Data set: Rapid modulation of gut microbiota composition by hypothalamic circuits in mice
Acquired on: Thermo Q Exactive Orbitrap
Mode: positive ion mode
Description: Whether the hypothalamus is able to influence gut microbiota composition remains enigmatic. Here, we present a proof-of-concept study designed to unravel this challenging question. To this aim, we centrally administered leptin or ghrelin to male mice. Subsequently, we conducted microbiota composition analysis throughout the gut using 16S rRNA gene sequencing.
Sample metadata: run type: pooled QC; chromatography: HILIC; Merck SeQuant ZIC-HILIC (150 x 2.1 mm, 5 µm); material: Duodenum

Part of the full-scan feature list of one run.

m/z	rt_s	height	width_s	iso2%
170.0810	294	5.1e4	13	-
314.3412	294	4.8e4	20	-
148.0487	294	4.6e4	16	-
194.1538	298	1.1e6	16	-
512.4670	298	4.5e5	13	-
333.2167	298	2.1e5	20	-
510.4513	298	2.0e5	13	-
208.0637	298	1.3e5	16	-
203.1777	298	8.5e4	20	-
205.0970	298	6.3e4	13	-
892.4358	298	5.2e4	16	-
423.2328	298	5.1e4	13	-
484.4357	301	6.1e5	13	-
482.4199	301	6.1e5	13	-
214.1799	301	4.6e5	16	-
138.0913	301	3.7e5	23	-
236.1643	301	1.2e5	20	-
222.1122	301	8.5e4	16	-
286.2373	301	7.4e4	16	-
284.1490	301	6.3e4	13	-
127.0866	301	5.1e4	59	-
168.1230	301	4.9e4	56	-
245.0765	304	7.9e5	16	-
472.3416	304	7.3e5	13	-
146.1538	304	5.3e5	16	-
474.3577	304	4.8e5	13	-
102.0913	304	4.3e5	52	-
176.1181	304	4.0e5	26	-
293.1128	304	3.6e5	13	-
316.2113	304	3.5e5	16	-
166.1225	304	3.4e5	16	-
440.3727	304	3.2e5	13	-
514.2832	304	3.0e5	36	-
180.1381	304	2.3e5	55	-
243.1700	304	2.1e5	16	-
777.3947	304	1.9e5	16	-
541.1960	304	1.4e5	16	-
466.3158	304	6.6e4	16	-
223.1439	304	6.6e4	26	-
201.1677	304	6.6e4	13	-
144.1383	304	6.4e4	26	-
158.0964	304	6.0e4	62	-
275.1234	304	4.9e4	20	-
450.3585	307	1.6e6	13	-
342.2634	307	1.4e6	13	-
446.3258	307	1.2e6	13	-
185.1072	307	6.5e5	13	-
414.3213	307	6.4e5	13	-
286.3100	307	5.5e5	26	-
113.0345	307	4.4e5	16	-
154.0376	307	4.1e5	13	-
668.3319	307	2.8e5	16	-
110.0348	307	2.2e5	16	-
64.0160	307	1.9e5	65	-
154.0246	307	1.5e5	16	-
190.1073	307	1.2e5	13	-
170.0671	307	8.4e4	13	-
794.4193	307	8.0e4	16	-
558.2219	307	6.9e4	26	-
96.0574	307	6.3e4	85	-
364.1168	307	5.2e4	20	-
100.0756	311	9.5e5	23	-
412.3415	311	6.3e5	13	-
84.0573	311	6.1e5	78	-
685.3583	311	4.3e5	20	-
139.0613	311	2.5e5	20	-
85.0256	311	2.4e5	16	-
257.1129	311	2.0e5	20	-
153.0471	311	1.3e5	10	-
164.1069	311	1.1e5	23	-
69.0680	311	5.5e4	13	-
85.0275	314	8.8e5	16	-
410.2893	314	6.7e5	13	-
420.3103	314	4.6e5	10	-
196.1695	314	3.9e5	16	-
100.0840	314	3.0e5	13	-
83.0807	314	2.5e5	65	-
410.3264	314	1.3e5	16	-
60.0793	314	1.1e5	13	-
277.1543	314	1.1e5	16	-
519.1126	314	8.8e4	16	-
60.0803	314	7.5e4	20	-
69.0689	314	7.5e4	16	-
284.2945	314	6.7e4	36	-
470.3470	317	1.0e6	10	-
392.2790	317	6.7e5	10	-
384.3109	317	3.2e5	16	-
201.1135	317	1.8e5	13	-
92.0027	317	1.5e5	23	-
434.2030	317	1.5e5	20	-
85.0245	317	1.3e5	23	-
239.1175	317	1.2e5	13	-
200.1069	317	1.1e5	13	-
272.2945	317	6.5e4	36	-
358.2947	321	1.6e6	13	-
356.2791	321	1.5e6	10	-
130.1590	321	1.2e6	49	-
444.3317	321	7.3e5	10	-
67.0418	321	3.3e5	49	-
124.1121	321	2.8e5	16	-
156.0589	321	1.6e5	23	-
175.0713	321	1.1e5	19	-
149.1073	321	1.0e5	26	-
380.2792	321	7.1e4	23	-
100.1120	321	6.9e4	23	-
264.1262	321	5.9e4	16	-
128.1432	321	5.7e4	81	-
180.1018	324	1.2e6	13	-
146.9803	324	1.2e6	16	-
366.2635	324	1.0e6	13	-
200.1643	324	7.4e5	26	-
442.3159	324	5.5e5	10	-
120.0807	324	1.6e5	13	-
222.1850	324	9.0e4	13	-
358.2700	324	8.0e4	16	-
266.1745	324	7.8e4	20	-
278.1417	324	5.7e4	16	-
281.1063	324	4.7e4	29	-
123.0854	324	4.6e4	26	-
382.2583	327	8.5e5	13	-
438.3210	327	5.8e5	13	-
330.2634	327	4.4e5	13	-
170.1174	327	3.9e5	16	-
224.1279	327	2.5e5	13	-
240.1955	327	2.3e5	13	-
163.1228	327	9.1e4	29	-
229.1544	327	7.0e4	13	-
470.2603	327	6.2e4	16	-
230.1175	327	4.9e4	19	-
178.1225	327	4.7e4	20	-
74.0964	330	1.0e6	45	-
414.2844	330	8.7e5	10	-
340.2478	330	6.4e5	13	-
82.0482	330	6.3e5	16	-
83.0580	330	5.3e5	49	-
416.3003	330	4.3e5	13	-
328.2477	330	4.1e5	16	-
206.0844	330	3.5e5	39	-
154.1225	330	2.6e5	13	-
204.1130	330	2.3e5	20	-
414.3214	330	1.8e5	16	-
436.3054	330	1.6e5	13	-
442.3524	330	1.5e5	23	-
235.1438	330	1.4e5	13	-
663.3339	330	1.1e5	36	-
130.1087	330	1.1e5	94	-
137.1073	330	1.0e5	33	-
380.2428	330	9.9e4	13	-
345.1302	330	8.2e4	16	-
570.3242	330	8.0e4	20	-
343.1974	330	5.5e4	26	-
245.1856	334	9.1e5	16	-
412.3052	334	6.5e5	13	-
162.1024	334	5.7e5	16	-
146.1112	334	3.4e5	13	-
440.3368	334	2.7e5	19	-
398.2896	334	2.7e5	13	-
114.0913	334	2.2e5	81	-
299.2324	334	2.0e5	13	-
194.1174	334	1.7e5	20	-
358.2584	334	1.0e5	13	-
402.2117	334	9.9e4	13	-
188.1280	334	5.9e4	16	-
326.2321	334	5.7e4	16	-
135.0916	334	4.9e4	13	-
386.2895	337	1.3e6	16	-
302.2321	337	3.4e5	16	-
410.2895	337	3.4e5	16	-
87.0440	337	3.0e5	13	-
312.2165	337	2.6e5	16	-
147.1147	337	2.4e5	10	-
300.2163	337	2.0e5	16	-
472.2763	337	1.6e5	16	-
256.1903	337	1.5e5	10	-
444.3682	337	1.4e5	16	-
333.1220	337	1.0e5	16	-
141.1021	337	8.1e4	16	-
515.3512	337	6.6e4	16	-
84.0807	340	1.2e6	85	-
498.3242	340	1.0e6	16	3
102.1276	340	4.5e5	10	-
450.2845	340	3.4e5	10	-
458.3474	340	3.1e5	13	-
139.1117	340	1.5e5	16	-
357.2127	340	1.3e5	33	-
158.1175	340	9.9e4	10	-
388.2684	340	7.9e4	13	-
196.1331	340	7.7e4	20	-
370.2582	340	7.0e4	26	-
298.2009	340	6.9e4	19	-
484.3627	340	6.0e4	13	-
219.0973	340	5.7e4	13	-
387.2231	340	5.3e4	32	-
209.1283	340	5.0e4	29	-
258.2060	343	1.3e6	13	-
123.0552	343	5.7e5	13	-
83.0576	343	5.5e5	39	-
533.3409	343	2.9e5	29	-
271.0920	343	1.6e5	13	-
277.1576	343	1.4e5	13	-
518.2938	343	9.9e4	26	-
86.0962	343	9.7e4	19	-
533.3791	343	9.4e4	29	-
842.6251	343	8.9e4	19	-
279.1699	343	7.8e4	19	-
103.1310	343	7.7e4	13	-
285.2171	343	6.9e4	10	-
110.0200	347	2.1e5	39	-
228.1592	347	9.0e4	19	-
130.1226	347	8.7e4	13	-
145.0971	347	6.3e4	10	-
288.2165	350	1.4e6	19	-
190.0973	350	6.3e5	16	-
174.1488	350	5.5e5	13	-
384.2738	350	4.5e5	32	-
114.1277	350	4.1e5	13	-
492.1859	350	3.7e5	13	-
410.1045	350	3.1e5	13	-
176.1280	350	2.6e5	10	-
264.1590	350	2.5e5	16	-
206.0480	350	2.3e5	19	-
160.0967	350	7.7e4	13	-
152.1069	350	7.5e4	13	-
478.3155	350	6.8e4	19	-
533.3909	350	4.8e4	29	-
480.2771	353	1.3e6	39	3
88.1113	353	1.1e6	10	-
498.2881	353	9.4e5	39	-
456.3314	353	6.9e5	19	-
156.1382	353	3.3e5	13	-
190.0497	353	3.1e5	16	-
536.3235	353	3.0e5	36	-
208.1542	353	1.5e5	16	-
231.1701	353	1.1e5	16	-
534.3608	353	6.2e4	29	-
593.3330	356	3.6e5	13	-
124.0869	356	1.6e5	13	-
112.1120	356	9.1e4	16	-
595.3477	356	8.3e4	10	-
92.0020	356	7.0e4	23	-
771.3797	356	5.5e4	13	-
158.1539	359	1.2e6	10	-
519.3100	359	3.4e5	13	-
129.1103	359	2.0e5	13	-
654.3812	359	1.3e5	16	-
125.1073	359	8.9e4	13	-
328.3206	363	6.2e5	13	-
142.1226	363	4.3e5	10	-
529.2940	366	6.9e5	10	-
506.2780	366	6.5e5	10	-
496.2719	366	5.8e5	16	-
548.3360	366	4.9e5	13	-
102.0913	366	4.7e5	62	-
478.2615	366	1.2e5	20	-
314.3050	366	7.2e4	20	-
142.1226	369	5.5e5	13	-
180.1018	369	2.3e5	13	-
149.1073	369	1.3e5	20	-
233.1281	369	1.1e5	20	-
130.0496	369	8.5e4	13	-
547.3041	369	7.7e4	10	-
144.1383	372	1.6e6	13	-
130.1590	372	1.3e6	13	-
282.2788	372	7.3e5	13	-
298.2736	372	4.7e5	16	-
200.1644	372	3.7e5	16	-
250.1434	372	3.1e5	10	-
149.1487	372	2.7e5	13	-
205.0818	372	2.1e5	13	-
182.9851	372	1.9e5	36	-
249.1078	372	1.6e5	20	-
574.3135	372	1.4e5	13	-
330.2380	372	1.1e5	13	-
188.1280	372	1.1e5	16	-
486.2548	372	1.1e5	10	-
343.1972	372	1.1e5	13	-
471.3541	372	9.7e4	13	-
550.3511	372	9.5e4	33	-
329.1816	372	9.3e4	13	-
383.2286	372	6.6e4	16	-
145.1084	372	6.6e4	20	-
280.2630	372	5.5e4	16	-
251.0696	372	4.7e4	20	-
132.1018	376	1.1e6	10	-
74.0964	376	8.2e5	23	-
430.3161	376	8.2e5	20	5
286.2736	376	5.0e5	13	-
263.1422	376	3.3e5	13	-
67.0418	376	2.9e5	49	-
824.5789	376	2.2e5	20	21
248.1312	376	1.8e5	13	-
661.3218	376	1.7e5	13	-
246.1082	376	1.5e5	16	-
103.9551	376	1.2e5	26	-
70.0652	376	9.2e4	13	-
400.3419	376	9.1e4	26	-
796.5470	376	6.6e4	13	-
105.9533	376	5.7e4	26	-
130.1590	379	1.2e6	16	-
358.2583	379	1.0e6	13	-
60.0446	379	9.0e5	88	-
454.3160	379	7.7e5	13	-
274.2008	379	7.4e5	13	-
286.2009	379	2.6e5	20	-
476.3021	379	1.8e5	16	-
213.1232	379	1.3e5	20	-
246.1597	379	1.0e5	13	-
442.3160	379	8.0e4	10	-
264.1703	379	7.9e4	13	-
166.0722	382	9.9e5	13	-
230.1748	382	7.0e5	13	-
302.2143	382	4.4e5	13	-
83.0805	382	3.9e5	20	-
83.0394	382	3.0e5	17	-
272.2579	382	2.9e5	13	-
452.3003	382	2.3e5	10	-
172.1331	382	1.7e5	16	-
350.2069	382	1.7e5	16	-
416.3004	382	1.6e5	10	-
356.2426	382	1.6e5	13	-
275.1749	382	1.4e5	13	-
288.2893	382	1.1e5	20	-
181.1333	382	9.6e4	16	-
61.0286	382	7.2e4	46	-
302.3048	386	1.4e6	13	-
146.0963	386	1.3e6	13	-
218.1133	386	8.8e5	13	-
426.2843	386	7.4e5	13	-
398.2896	386	6.7e5	13	-
774.5416	386	4.5e5	13	-
363.1326	386	3.5e5	10	-
142.0862	386	3.5e5	17	-
201.1232	386	3.4e5	13	-
201.0868	386	3.1e5	13	-
800.5797	386	2.8e5	13	-
184.0637	386	2.7e5	16	-
384.2738	386	1.8e5	16	-
458.3477	386	1.7e5	10	-
804.5891	386	1.5e5	13	-
272.1853	386	1.5e5	10	-
392.2539	386	9.7e4	13	-
123.0932	386	7.5e4	13	-
342.2380	386	5.0e4	20	-
752.5580	389	1.7e6	17	-
102.0661	389	1.2e6	20	-
400.2689	389	9.5e5	13	-
316.2114	389	6.5e5	10	-
224.0949	389	6.0e5	13	-
300.1989	389	5.0e5	13	-
302.1957	389	4.2e5	13	-
780.5888	389	3.9e5	17	-
470.3839	389	3.6e5	13	-
468.3679	389	3.1e5	10	-
412.2689	389	2.5e5	13	-
438.3206	389	1.4e5	10	-
258.1698	389	1.0e5	17	-
806.6037	389	8.1e4	20	-
398.2536	389	7.8e4	20	-
166.0532	389	7.5e4	13	-
83.0500	389	6.1e4	33	-
442.3523	392	1.2e6	20	-
74.0601	392	7.9e5	13	-
83.0804	392	4.8e5	46	-
790.5371	392	4.8e5	13	-
359.1919	392	1.5e5	13	-
788.5209	392	1.1e5	17	-
443.3223	392	8.5e4	20	-
216.1593	392	8.2e4	17	-
764.5217	396	1.6e6	13	-
766.5372	396	1.5e6	13	-
358.2695	396	1.3e6	17	-
440.3367	396	9.1e5	13	-
444.3682	396	7.3e5	17	-
85.3933	396	3.2e5	23	-
274.1832	396	1.4e5	13	-
489.3072	396	5.4e4	13	-
83.0577	399	1.2e6	37	-
416.3366	399	6.7e5	17	-
298.1142	399	5.7e5	10	-
754.5704	399	4.9e5	17	14
728.5575	399	2.4e5	13	-
754.5362	399	1.9e5	10	-
782.6028	399	1.8e5	20	-
414.3210	399	1.4e5	20	-
782.5682	399	1.1e5	13	-
316.2226	399	8.6e4	20	-
160.1331	402	3.4e5	26	-
700.5268	402	2.8e5	13	-
796.5843	402	1.7e5	17	-
738.5061	402	1.0e5	17	-
412.3055	402	1.0e5	17	-
142.1222	406	2.9e5	13	-
130.1590	409	4.6e5	20	-
730.5365	409	2.7e5	13	-
758.5684	409	1.7e5	13	-
702.5409	409	1.2e5	17	-
82.8385	409	1.1e5	13	-
730.5725	409	9.7e4	17	-
876.5598	409	5.9e4	20	-
456.3263	409	5.5e4	16	-
